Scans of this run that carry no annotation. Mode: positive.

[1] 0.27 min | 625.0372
622.0287 100
623.0319 19
540.0059 12
477.9899 5

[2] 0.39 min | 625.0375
622.0292 100
623.0317 18
540.0065 12
477.9895 5

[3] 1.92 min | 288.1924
110.0716 100
155.0935 31
86.0970 16
176.0814 13
266.1257 13
93.0461 10
249.0985 9
104.0533 8
133.0315 8
221.1045 7
129.1026 6
260.1153 6
111.0738 6
185.1650 5

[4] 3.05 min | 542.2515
223.1089 100
136.0761 43
251.1033 27
224.1106 16
302.0995 13
178.0872 11
345.1773 10
234.1451 10
129.1024 9
173.0557 9
373.1341 8
344.1923 6
201.0883 6
235.1435 5

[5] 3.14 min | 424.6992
120.0812 100
255.1460 25
343.2096 18
191.1185 14
175.1198 11
121.0843 9
288.0841 8
272.1725 7
173.0570 6
158.0930 5
140.0822 5
256.1485 4
103.0544 4

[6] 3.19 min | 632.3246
357.1781 100
242.1514 49
244.0938 34
86.0970 26
177.0869 20
131.1186 19
428.2491 19
456.2451 15
358.1813 15
343.1624 12
187.1080 12
215.1042 9
632.3250 9
316.1526 9

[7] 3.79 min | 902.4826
599.3392 100
304.1515 71
415.2196 52
486.2564 50
528.3031 42
375.1886 40
397.2097 38
902.4806 36
600.3426 36
581.3293 27
468.2460 22
286.1770 19
357.2140 17
571.3461 15

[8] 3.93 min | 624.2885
622.0291 100
540.0067 12
477.9909 4

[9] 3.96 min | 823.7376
217.1185 100
326.1713 21
229.1189 19
443.2519 19
256.1670 14
362.1727 13
218.1225 12
169.1336 12
157.0977 11
604.2943 11
136.0757 10
231.0969 10
120.0802 10
197.1297 9

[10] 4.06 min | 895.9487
380.1460 100
251.1037 64
223.1086 54
649.8387 27
650.3374 21
689.3561 20
475.2256 20
381.1482 17
895.9447 17
493.2298 15
229.1546 14
802.4412 13
398.1674 13
706.3784 11

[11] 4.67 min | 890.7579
245.0782 100
263.0883 39
86.0965 38
243.1353 35
260.1074 29
376.1725 29
134.0455 26
197.1272 20
331.1815 20
215.1390 18
157.0987 17
246.0818 16
129.1025 14
331.1442 14

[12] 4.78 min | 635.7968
247.1118 100
120.0811 19
217.1368 15
360.1604 14
248.1149 13
235.1099 9
263.1020 8
405.1772 7
258.1107 7
392.1464 7
245.1333 6
240.0986 6
104.0528 6
277.1196 5

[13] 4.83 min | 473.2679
359.1640 100
137.0959 20
360.1691 19
256.1514 15
298.1103 12
198.1480 10
129.1042 8
230.1220 8
341.1587 8
361.1651 7
102.0559 6
238.1257 6
119.0844 6
199.1536 6

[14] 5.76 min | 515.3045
184.0740 100
399.3271 22
381.3162 11
417.3393 9
86.0971 5
185.0772 5
125.0005 5

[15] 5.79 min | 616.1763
616.1769 100
557.1634 38
558.1678 16
540.0038 10
614.1859 5
477.9863 4
393.9764 4
556.1674 3
282.2816 3
559.1727 3
558.2977 3
184.0711 3
557.2782 3
413.9748 2

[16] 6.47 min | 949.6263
496.3405 100
497.3440 26
184.0742 20
104.1075 10
478.3288 5
498.3468 5

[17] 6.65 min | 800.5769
504.3425 100
445.2695 64
505.3463 27
104.1074 20
446.2730 15
502.3274 13
443.2537 8
506.3496 4

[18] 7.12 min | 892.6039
546.3523 100
487.2810 47
547.3545 28
104.1075 19
488.2818 10
548.3572 5

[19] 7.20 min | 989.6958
524.3708 100
525.3749 28
184.0742 20
466.3295 11
546.3532 9
104.1082 9
341.3082 6
506.3654 6
526.3748 5

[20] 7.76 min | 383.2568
383.2579 100
186.1266 67
134.0984 51
131.0841 39
91.0555 37
160.1168 28
109.1015 27
122.0973 27
214.1583 26
113.0017 26
145.1024 26

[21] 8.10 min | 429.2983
429.2998 100
301.1434 23
120.0816 22
189.0163 18
427.2453 15
166.0853 13
315.1222 12
427.3071 10
209.0789 9
123.0428 6
189.0902 5

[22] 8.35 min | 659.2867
659.2863 100
339.2897 28
340.2932 21
341.2933 3

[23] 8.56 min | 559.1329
559.1311 100
465.2358 33
486.4316 19
198.9749 18
557.2880 13
420.3840 6
501.3305 6
223.0654 6
123.1169 6
357.0640 6
466.2376 6
502.3282 5

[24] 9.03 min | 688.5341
264.2702 100
184.0744 83
490.4612 24
265.2738 20
508.4703 18
252.2702 13
282.2801 12
491.4672 10
478.4626 10
509.4780 9
670.5248 6
125.0013 5
253.2724 5
185.0776 4

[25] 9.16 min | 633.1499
633.1513 100
184.0735 13
216.9213 3
242.8422 3

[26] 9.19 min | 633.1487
633.1498 100
357.0702 5
184.0755 3
145.0497 3
242.8473 3
299.0680 2

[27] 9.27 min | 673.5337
264.2704 100
184.0741 81
265.2736 24
282.2812 20
492.4762 18
252.2696 12
654.5280 11
185.0768 7
474.4662 6
493.4818 4

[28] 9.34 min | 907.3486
907.3492 100

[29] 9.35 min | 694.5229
694.5247 100
184.0742 88
511.4970 12
513.4526 6
185.0740 5
184.8874 5
514.4650 4
158.9673 4
512.4533 4
380.3175 4
342.7758 4

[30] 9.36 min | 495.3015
495.2994 100
184.0740 12
184.8925 4
493.2245 3
104.1088 2
493.2864 2
185.0792 2

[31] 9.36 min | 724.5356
724.5311 100
542.4904 29
184.0740 28
666.4809 19
543.4938 10
667.4817 7
184.8913 5
668.4882 4
502.5097 3
496.2965 3
146.9845 3
216.9247 3

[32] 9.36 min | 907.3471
907.3502 100

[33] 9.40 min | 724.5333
724.5325 100
184.0742 9
542.4911 8
666.4827 6
543.4883 4
667.4825 3
146.9807 2
86.0982 1
683.2333 1

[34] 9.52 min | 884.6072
884.6070 100
544.5054 4
260.2362 3
795.4909 2
284.2955 2
216.9260 2
284.8132 1
184.0713 1

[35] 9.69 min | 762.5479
762.5488 100
184.0731 8
759.5636 7
226.9554 4

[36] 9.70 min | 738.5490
738.5481 100
260.2383 1
396.3495 1
576.4963 1
300.2914 1
278.2506 1
184.0711 1
243.2119 1
735.4868 1

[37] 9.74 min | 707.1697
184.0735 100
707.1672 56
185.0777 13
226.9518 4

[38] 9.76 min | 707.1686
184.0743 100
707.1691 55
185.0777 8

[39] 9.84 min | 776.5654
776.5648 100
774.5956 3
773.5865 2
348.2947 2
216.9266 1
184.0703 1
494.3162 1
521.3350 1
614.5068 1

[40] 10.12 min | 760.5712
760.5695 100
284.8138 4
575.7153 3
216.9228 3
184.0738 3
757.5491 2
226.9547 2

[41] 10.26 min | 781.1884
781.1851 100
355.0700 8
226.9544 8
778.5745 6
779.5847 6
216.9250 6
357.0708 5
285.0122 4
359.0229 4
301.0654 4
342.7736 4
310.8401 4
300.0637 4

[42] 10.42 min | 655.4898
655.4916 100
532.4702 27
226.9514 15
343.2208 10
313.2729 10
216.9256 8
148.9356 7
653.4796 6
375.2496 6
80.9471 5
158.9648 5
367.1712 5
399.2436 5

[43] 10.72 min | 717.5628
717.5644 100
497.2820 23
461.3285 22
216.9230 18
226.9518 13
158.9653 11
551.5109 10
661.4866 9
462.3214 9
109.1037 9
662.5066 9
167.0670 8
715.5589 7
715.4395 5

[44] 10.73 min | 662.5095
662.5118 100
226.9527 21
406.2726 21
158.9646 15
325.2135 14
347.1918 8
659.5645 8
659.5175 7
345.1774 7

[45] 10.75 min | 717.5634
717.5637 100
461.3229 13
216.9250 7
439.3405 6
497.2839 6
462.3235 4
573.4899 4
158.9660 4
167.0672 4
80.9494 3
226.9503 3
574.4977 3
90.9758 3
551.5093 3

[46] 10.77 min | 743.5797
743.5806 100
687.5012 9
461.3245 8
226.9567 7
688.5056 7
487.3335 6
577.5147 5
216.9222 5
578.5357 5
599.5010 4
462.3307 4
158.9625 3
741.5289 3
218.9197 3

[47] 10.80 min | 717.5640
717.5633 100
461.3244 18
167.0684 10
551.5028 8
462.3292 7
573.4819 6
439.3423 6
552.5083 4
440.3453 2
715.5531 2
239.2374 2
574.4869 2
226.9515 1
373.2126 1

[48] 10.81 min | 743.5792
743.5800 100
461.3223 10
439.3436 6
167.0688 6
577.5191 5
487.3398 5
599.4957 5
687.5015 4
741.5606 3
578.5223 3
462.3291 3
600.5043 3
440.3495 2
488.3463 2

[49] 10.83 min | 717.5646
717.5641 100
461.3229 16
167.0686 10
439.3430 10
551.5074 7
573.4857 5
462.3292 5
552.5053 4
715.5575 4
714.5340 3
574.4903 3
715.6058 2
239.2383 2
463.3305 2

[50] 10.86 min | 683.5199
683.5234 100
681.5143 6
343.2280 4
399.2495 4
351.2300 3

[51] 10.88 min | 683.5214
683.5223 100
681.5093 24
399.2535 9
612.4697 5
343.2215 5
341.2103 5
341.3027 4
344.2287 4
400.2556 3

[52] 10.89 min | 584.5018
584.5002 100
581.2752 8
181.0839 6
158.9618 4
176.0651 3

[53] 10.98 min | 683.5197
683.5244 100
681.5082 23
343.2248 15
341.2095 11
341.3088 7
216.9190 7
226.9535 7
344.2277 6
399.2584 6
680.5261 6
561.4481 5
400.2553 5
681.4333 5

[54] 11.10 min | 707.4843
639.4968 100
640.4991 50
641.5029 10

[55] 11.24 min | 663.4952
598.5175 100
599.5217 30
663.4952 16
600.5181 5
226.9526 4

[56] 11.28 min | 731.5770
731.5787 100
663.4960 89
664.5012 44
598.5158 36
475.3400 19
181.0842 19
226.9524 16
665.5060 16
729.5815 10
351.2323 9
453.3595 8
599.5186 8
158.9645 7
476.3508 7

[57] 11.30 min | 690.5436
690.5416 100
406.2703 20
226.9512 9
407.2742 9
158.9654 7
687.4276 3
687.5900 3
218.9239 3

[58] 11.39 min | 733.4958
665.5118 100
666.5146 51
731.5775 17
226.9517 14
667.5172 9
158.9651 5

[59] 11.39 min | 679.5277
679.5278 100
677.5148 3
226.9509 3
200.9546 2
677.3809 2
612.5354 2
218.9238 2

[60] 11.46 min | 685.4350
685.4359 100

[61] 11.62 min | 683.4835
615.4965 100
616.5002 50
617.5037 9
681.5385 5

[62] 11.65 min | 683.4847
615.4955 100
616.4992 42
617.5035 10

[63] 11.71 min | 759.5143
691.5283 100
692.5310 67
693.5317 21
757.5934 10
757.3811 8
90.9788 5
694.5338 5

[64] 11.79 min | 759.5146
691.5261 100
692.5309 42
757.5960 17
693.5334 14
757.3840 5
158.9642 4

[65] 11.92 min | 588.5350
588.5367 100
123.0411 9
211.0955 5

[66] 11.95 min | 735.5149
667.5297 100
668.5312 49
669.5327 11
226.9543 5

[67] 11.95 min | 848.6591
848.6573 100
846.6581 2
197.0784 2
158.9648 2

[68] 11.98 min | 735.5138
667.5276 100
668.5282 45
669.5373 11

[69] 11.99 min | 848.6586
848.6585 100
846.6578 2

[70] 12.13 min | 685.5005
617.5122 100
618.5145 43
619.5142 7
90.9766 5

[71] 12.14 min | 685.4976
617.5115 100
618.5182 39
683.5607 8
619.5204 8
90.9784 7
181.0873 5
237.1115 4

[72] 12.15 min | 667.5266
667.5266 100
383.2468 4

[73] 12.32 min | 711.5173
643.5266 100
644.5352 53
645.5330 16
90.9773 8
200.9530 6
226.9527 4

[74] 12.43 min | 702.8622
226.9525 100
158.9651 25
362.9270 18
430.9141 8
90.9771 6
294.9400 5

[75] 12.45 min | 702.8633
226.9528 100
158.9648 27
184.0743 22
362.9262 14
430.9144 7
90.9774 7
227.9565 4

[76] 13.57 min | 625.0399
622.0288 100
623.0317 17
540.0067 11
477.9902 5

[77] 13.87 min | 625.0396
622.0287 100
623.0315 18
540.0063 12
477.9898 5

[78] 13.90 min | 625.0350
622.0286 100
623.0317 18
540.0062 12
477.9898 5

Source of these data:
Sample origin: Kyphosus
MS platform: maXis
Gut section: pyloric caeca
Method: polar C18, ESI positive, DDA, maXis HD
Extract: 50% MeOH/H2O
Material: gut digesta
Dataset: Fishgut Samples from Kona June 2019
Keywords: fish, gut, GI tract, pyloric caecum, stomach
